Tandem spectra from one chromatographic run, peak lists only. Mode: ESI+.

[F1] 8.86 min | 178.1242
- dominant: 119.049 178.123
- minor: 135.925 152.080 167.024

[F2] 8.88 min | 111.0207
- dominant: 88.003 97.009 98.009 100.011 106.017 109.019
- intermediate: 78.999 87.004 88.026 96.012 96.069 99.014 107.012 108.016
- minor: 103.951 111.021

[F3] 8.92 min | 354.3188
- dominant: 331.301 354.321
- intermediate: 95.013 117.074 131.088 332.306
- minor: 132.991 148.084 150.995 268.816 292.883 300.690 302.077 303.279 313.986 331.251 349.186 349.322

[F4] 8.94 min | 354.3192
- dominant: 331.299 354.319
- intermediate: 77.004 99.064 113.078 117.071 147.097 284.247 332.301
- minor: 75.025 120.049 146.110 194.196 244.088 283.969 313.287 349.309 352.203

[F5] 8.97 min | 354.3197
- dominant: 331.303 354.316
- intermediate: 117.068 147.083 313.298 332.305 349.315
- minor: 84.089 95.017 100.062 107.967 155.124 167.105 175.117 216.920 273.825 314.286 315.286

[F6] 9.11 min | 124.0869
- dominant: 124.087
- minor: 113.904

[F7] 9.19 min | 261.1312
- dominant: 261.134
- intermediate: 204.080 244.074
- minor: 157.024 161.099 173.108 202.108 235.973 238.876 246.904 256.887

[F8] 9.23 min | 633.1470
- dominant: 633.152
- minor: 145.107 162.909 200.857 206.977 224.074 275.277 284.847 297.096 351.259 369.281 373.106 398.848 432.078 461.002 519.784 630.904 631.367

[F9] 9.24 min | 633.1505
- dominant: 633.156
- minor: 80.948 161.132 184.887 221.147 225.064 226.051 251.071 277.256 312.782 339.264 359.023 446.114 447.176 447.811 558.609 630.495 631.509

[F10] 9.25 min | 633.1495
- dominant: 633.145
- minor: 140.067 202.914 264.263 296.958 300.074 356.311 357.060 374.097 412.786 458.683 590.992 595.001 611.468 612.424 617.468 626.666 630.480

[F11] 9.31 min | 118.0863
- dominant: 118.086
- intermediate: 116.973 117.959
- minor: 117.869

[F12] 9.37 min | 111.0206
- dominant: 97.009 106.015
- intermediate: 74.936 88.005 89.094 96.002 98.013 100.015 105.016 109.015
- minor: 96.094

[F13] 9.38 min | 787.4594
- dominant: 184.074 787.463
- intermediate: 199.134 405.227
- minor: 167.100 180.199 181.126 185.079 185.111 221.112 221.174 384.248 406.238 589.327 603.328 605.547 766.485 783.510

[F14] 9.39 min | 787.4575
- dominant: 184.074 787.461
- intermediate: 405.226 766.476
- minor: 79.065 167.107 185.118 221.113 383.240 385.236 391.207 406.229 569.363 589.340 765.476 783.512 784.524 785.652

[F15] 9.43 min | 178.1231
- dominant: 178.124
- intermediate: 119.050 132.002
- minor: 82.065 91.052 172.973

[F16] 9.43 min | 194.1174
- dominant: 194.120
- intermediate: 135.046 177.102
- minor: 124.072 134.985 169.953

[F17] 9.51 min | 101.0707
- dominant: 101.073
- intermediate: 98.007
- minor: 89.003 97.013

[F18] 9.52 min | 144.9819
- dominant: 121.965 144.984
- intermediate: 119.979 135.979
- minor: 85.038 117.961 121.936 122.154 131.959

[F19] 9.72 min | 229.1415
- dominant: 229.141
- intermediate: 108.041 163.968 186.949 204.964
- minor: 182.129 186.982 198.061

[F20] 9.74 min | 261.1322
- dominant: 261.129
- intermediate: 80.947
- minor: 131.054 137.060 160.092 166.923 179.083 188.097 196.000 227.060 242.111 245.905 247.764 257.017

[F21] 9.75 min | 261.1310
- dominant: 261.134
- minor: 80.949 148.979 175.089 201.857 202.873 203.121 213.882 228.065 251.910

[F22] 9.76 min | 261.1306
- dominant: 261.133
- intermediate: 245.148
- minor: 145.074 174.128 177.035 201.141 224.170 234.958 244.103 259.107

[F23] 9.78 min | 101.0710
- dominant: 101.072
- intermediate: 98.008

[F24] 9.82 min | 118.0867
- dominant: 118.087
- minor: 115.521

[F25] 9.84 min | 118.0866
- dominant: 118.086
- minor: 85.940

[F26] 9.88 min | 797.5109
- dominant: 167.105 181.123 182.115 184.074 185.114 199.129 383.242 397.262 405.220 419.238 603.346 779.508 780.517
- intermediate: 86.093 163.111 427.165 779.457 795.065

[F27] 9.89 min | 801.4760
- dominant: 801.474
- intermediate: 184.074
- minor: 125.092 181.124 199.135 221.117 383.247 384.244 405.223 419.247 603.343 779.489 780.507 781.509 797.512 798.475 799.531 799.892

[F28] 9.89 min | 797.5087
- dominant: 125.096 181.123 184.073 185.114 199.133 383.247 405.227 419.244 603.354 779.497
- intermediate: 124.999 167.105 168.112 221.115 581.368 781.492 794.550 795.237

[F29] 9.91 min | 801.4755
- dominant: 184.073 801.476
- intermediate: 405.223
- minor: 81.068 126.101 173.080 182.130 199.134 221.114 290.926 345.916 419.242 537.797 603.355 780.468 781.494 797.528 798.522

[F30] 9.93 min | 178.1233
- dominant: 178.124
- intermediate: 137.071
- minor: 153.928

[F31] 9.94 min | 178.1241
- dominant: 178.124
- intermediate: 119.049 131.009
- minor: 137.927 138.118

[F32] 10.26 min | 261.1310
- dominant: 261.133
- intermediate: 80.947
- minor: 175.099 176.087 194.017 204.885 205.758 228.899 244.118 246.954

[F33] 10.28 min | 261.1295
- dominant: 261.131
- minor: 80.949 147.091 174.104 227.062 233.902 237.982

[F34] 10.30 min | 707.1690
- dominant: 707.165
- intermediate: 87.042 184.076 204.075 284.819 286.976 372.099 415.254 459.685 463.708 492.811 521.134 545.781 704.499 704.584
- minor: 369.349 380.309 591.521

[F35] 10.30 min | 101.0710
- dominant: 101.070
- intermediate: 98.009

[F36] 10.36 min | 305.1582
- dominant: 305.158
- intermediate: 90.975 212.234 259.043 278.166 280.839
- minor: 80.945 138.910 161.013 162.904 174.987 258.220 262.846 270.882 271.133 303.115 303.139

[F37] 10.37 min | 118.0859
- dominant: 118.086
- intermediate: 116.969 117.961
- minor: 118.053

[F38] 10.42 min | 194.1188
- dominant: 194.119
- intermediate: 135.046
- minor: 152.120

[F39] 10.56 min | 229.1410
- dominant: 229.142
- intermediate: 163.962 204.969
- minor: 129.074 177.001 186.981 194.917 211.136

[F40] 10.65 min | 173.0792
- dominant: 173.079
- minor: 130.063 130.167 164.081

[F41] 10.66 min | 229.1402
- dominant: 229.141
- intermediate: 186.957
- minor: 108.046 159.943 173.986 175.082 182.894 187.978 188.963

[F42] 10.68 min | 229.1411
- dominant: 229.143
- intermediate: 95.087 164.972 186.991 189.116
- minor: 137.983 141.982 202.103 204.987 205.015 211.128

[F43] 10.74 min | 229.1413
- dominant: 108.047 229.143
- intermediate: 95.085 119.973 181.973 188.906 196.978 211.188
- minor: 145.957 163.970

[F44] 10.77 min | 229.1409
- dominant: 229.141
- intermediate: 80.949 88.948 119.978 145.953 186.956 189.120 214.105
- minor: 105.071 153.953 157.974 181.969 182.904 189.985 200.969 205.988 212.145

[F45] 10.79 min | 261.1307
- dominant: 261.133
- intermediate: 157.105
- minor: 80.946 184.883 202.044 233.139 244.139 256.864 258.078 259.154

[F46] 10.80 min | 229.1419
- dominant: 229.142
- intermediate: 148.082 186.986
- minor: 119.975 163.967 181.948 183.968 187.110 189.117 191.075 204.957 211.123

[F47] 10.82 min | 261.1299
- dominant: 261.129
- intermediate: 80.948 185.904
- minor: 171.875 183.940 215.083 218.824 234.901

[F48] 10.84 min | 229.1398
- dominant: 229.143
- intermediate: 163.965
- minor: 90.978 108.045 148.088 163.933 181.982 186.989 190.112 200.970 212.095

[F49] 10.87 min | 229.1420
- dominant: 229.143
- intermediate: 95.064 188.987
- minor: 109.045 114.967 119.980 135.969 136.974 164.910 182.897 186.906 190.901 200.118 202.985 211.130 213.094 218.074

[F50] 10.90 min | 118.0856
- dominant: 118.085
- minor: 75.936

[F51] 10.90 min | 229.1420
- dominant: 229.141
- intermediate: 108.044 153.137 181.949
- minor: 94.065 128.950 145.955 147.091 189.120 212.089

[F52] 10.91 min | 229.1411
- dominant: 229.141
- intermediate: 108.045 142.988 200.985 211.135
- minor: 85.027 121.974 145.952 184.884 187.117 196.101 202.119

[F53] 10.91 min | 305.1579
- dominant: 305.156
- intermediate: 153.103 178.182 303.141
- minor: 80.948 107.962 163.907 190.022 204.073 213.242 229.882 275.148 280.835

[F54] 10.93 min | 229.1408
- dominant: 229.140
- intermediate: 108.044 131.059 184.882
- minor: 145.954 163.976 172.079 181.974 186.105 202.107 211.112

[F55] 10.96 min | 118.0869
- dominant: 118.087
- intermediate: 116.970 117.958
- minor: 117.977

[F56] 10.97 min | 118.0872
- dominant: 118.087
- minor: 116.028

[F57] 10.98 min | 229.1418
- dominant: 229.141
- intermediate: 183.182
- minor: 108.043 110.061 114.972 128.107 153.960 163.961 169.956 173.123 181.979 184.887 206.924 213.125

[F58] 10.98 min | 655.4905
- dominant: 655.492
- minor: 119.086 155.019 185.890 186.132 197.117 208.042 241.256 269.102 302.785 346.782 369.351 383.334 444.732 639.466 653.328 653.464 653.535

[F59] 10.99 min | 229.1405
- dominant: 229.141
- minor: 116.066 133.102 163.972 165.007 165.947 167.065 184.889

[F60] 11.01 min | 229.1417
- dominant: 229.142
- intermediate: 119.974 189.116
- minor: 77.007 80.936 108.041 119.916 121.968 186.982 192.146 202.900 209.035 211.130

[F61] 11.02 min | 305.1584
- dominant: 303.140 305.157
- intermediate: 163.906 212.241 215.008 262.830
- minor: 118.992 138.906 200.855 201.119 213.238 263.146 302.732

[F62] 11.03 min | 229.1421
- dominant: 229.141
- intermediate: 146.078 185.907
- minor: 80.947 119.975 149.069 159.948 186.982 187.190 211.128 219.010

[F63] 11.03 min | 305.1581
- dominant: 305.155
- intermediate: 80.948 91.054 184.889 212.242 229.140 300.742 303.144
- minor: 162.908 201.040 217.004 254.908 271.107 281.899 287.127 303.079

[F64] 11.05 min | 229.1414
- dominant: 229.142
- minor: 108.044 147.094 148.050 186.957 186.976 188.031 189.105 206.020 214.112

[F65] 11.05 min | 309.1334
- dominant: 309.137
- intermediate: 139.039 166.053 192.006 270.283 288.098
- minor: 80.945 164.909 195.098 268.031 274.090 282.834 307.196 307.246

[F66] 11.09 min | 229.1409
- dominant: 229.141
- minor: 108.041 147.091 168.078 171.096 181.949 186.982 189.115

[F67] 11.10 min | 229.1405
- dominant: 229.143
- intermediate: 163.966
- minor: 75.054 108.032 108.045 168.914 174.943 186.983 202.107 211.123 227.039

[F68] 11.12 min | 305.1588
- dominant: 305.158
- intermediate: 107.966 183.083 212.224 222.088 292.224
- minor: 80.950 138.907 162.912 182.897 193.081 207.176 227.211 244.075 244.141 294.929 303.085 303.140

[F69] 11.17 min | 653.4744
- dominant: 653.471
- intermediate: 177.116 632.635 651.506
- minor: 144.980 162.909 189.166 219.209 318.993 343.127 370.341 407.305 503.894 549.252 582.779 587.280 635.524 650.491

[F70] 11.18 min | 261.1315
- dominant: 261.131
- minor: 80.953 116.969 125.035 147.136 151.071 160.088 162.058 163.043 185.896 216.071 220.105 221.103 227.057 231.052 252.912 259.170

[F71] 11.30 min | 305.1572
- dominant: 305.156
- intermediate: 80.952 116.971 212.237 303.140
- minor: 128.951 138.906 213.240 228.886 263.888 283.866 285.813

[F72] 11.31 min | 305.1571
- dominant: 91.054 303.143 305.158
- intermediate: 120.966 193.203 212.244 245.073 249.188 262.819 266.776 273.340 280.854
- minor: 138.911 156.917 213.242 228.876 236.910 303.111

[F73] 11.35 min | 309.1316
- dominant: 168.042 309.129
- intermediate: 95.083 109.063 167.034 173.011 222.096 232.085 243.919 286.956
- minor: 151.040 189.056 197.042 200.144 201.911 214.131 237.903 274.060

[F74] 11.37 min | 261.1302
- dominant: 261.131
- minor: 159.093 161.052 164.131 184.084 201.058 220.870 233.907 238.001 239.114 257.891

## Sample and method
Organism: Mus musculus
Instrument: maXis
Sample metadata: health: autism spectrum disorder model
Study: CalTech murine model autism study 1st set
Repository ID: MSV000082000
